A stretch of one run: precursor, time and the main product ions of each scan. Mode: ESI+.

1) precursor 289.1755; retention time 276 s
[116.848,4];[131.012,3];[132.053,3];[142.071,3];[146.112,3];[149.041,3];[160.133,3];[165.071,3];[203.142,3];[212.107,3];[232.934,3];[234.134,3];[256.936,3];[271.218,3];[273.172,3];[283.113,3];[287.157,5];[289.176,100]

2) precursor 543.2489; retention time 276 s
[121.101,7];[162.141,7];[185.127,8];[187.073,7];[278.128,35];[279.129,9];[293.135,12];[294.135,11];[321.131,9];[339.166,9];[355.151,8];[383.179,9];[384.185,8];[394.048,8];[413.694,9];[497.831,9];[520.515,9];[543.251,100]

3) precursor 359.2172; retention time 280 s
[120.089,2];[141.068,3];[147.077,2];[153.017,2];[159.081,2];[179.137,3];[184.086,2];[200.166,2];[217.082,2];[230.168,2];[315.188,2];[323.936,2];[331.226,2];[335.154,2];[341.209,3];[343.215,3];[357.202,13];[359.219,100]

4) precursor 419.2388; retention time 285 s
[141.037,2];[169.110,2];[177.052,2];[235.097,3];[237.087,3];[237.938,2];[263.125,3];[327.217,2];[357.204,3];[358.170,2];[375.179,6];[377.191,2];[392.702,2];[393.190,5];[400.239,2];[401.274,3];[417.221,11];[419.239,100]

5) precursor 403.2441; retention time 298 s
[121.097,1];[165.091,1];[167.068,1];[177.081,1];[177.126,1];[203.004,1];[203.171,1];[222.187,1];[229.136,1];[260.136,1];[261.049,1];[295.127,1];[323.097,1];[327.074,1];[353.131,1];[400.216,2];[401.230,7];[403.245,100]

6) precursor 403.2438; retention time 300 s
[167.066,3];[190.970,2];[227.097,1];[228.116,1];[229.085,2];[231.132,1];[237.169,1];[259.145,1];[269.052,1];[279.123,1];[292.133,1];[328.266,2];[340.084,1];[354.175,1];[358.865,1];[400.228,2];[401.230,6];[403.244,100]

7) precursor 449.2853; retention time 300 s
[105.065,9];[135.048,8];[175.003,8];[192.080,8];[211.071,9];[219.027,11];[232.071,12];[291.089,10];[323.094,9];[332.169,8];[370.239,9];[373.155,15];[380.221,8];[381.203,9];[399.858,10];[446.261,10];[447.140,9];[449.285,100]

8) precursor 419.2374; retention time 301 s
[107.045,5];[128.063,5];[185.097,5];[198.074,4];[209.135,5];[250.126,5];[260.146,5];[273.103,5];[305.161,5];[309.215,5];[329.212,5];[356.896,8];[371.224,5];[374.025,6];[375.179,10];[376.211,5];[417.259,40];[419.239,100]

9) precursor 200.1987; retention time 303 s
[91.051,6];[116.973,6];[122.057,12];[138.999,6];[139.952,6];[140.957,6];[144.136,6];[156.963,15];[159.066,6];[174.968,21];[176.977,8];[177.113,7];[178.987,9];[180.103,6];[181.985,7];[186.087,6];[197.100,6];[200.201,100]

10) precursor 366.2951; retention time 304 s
[101.059,18];[124.118,14];[157.124,12];[161.058,12];[190.165,15];[203.111,12];[205.161,15];[246.197,12];[264.153,13];[269.173,14];[290.217,16];[291.186,12];[318.211,16];[325.169,18];[344.163,12];[347.259,16];[364.287,19];[366.296,100]

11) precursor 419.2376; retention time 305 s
[109.065,6];[137.040,5];[153.091,4];[167.041,5];[196.177,4];[198.116,5];[205.082,6];[222.188,4];[223.064,4];[261.113,4];[278.179,4];[305.144,5];[316.173,4];[362.142,5];[391.032,5];[417.222,14];[417.259,50];[419.240,100]

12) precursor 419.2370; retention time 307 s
[109.108,3];[176.055,3];[195.104,3];[197.074,3];[201.173,3];[219.095,3];[233.048,3];[235.094,3];[273.093,3];[326.059,3];[335.147,3];[340.205,3];[373.168,4];[375.181,4];[399.209,3];[417.259,28];[417.732,3];[419.239,100]

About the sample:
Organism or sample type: Cyanobacteria
Mass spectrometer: maXis
Preparation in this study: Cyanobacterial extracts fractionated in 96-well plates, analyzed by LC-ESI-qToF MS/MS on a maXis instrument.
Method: LC-ESI-qToF MS/MS, maXis
Data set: Cyanobacteria
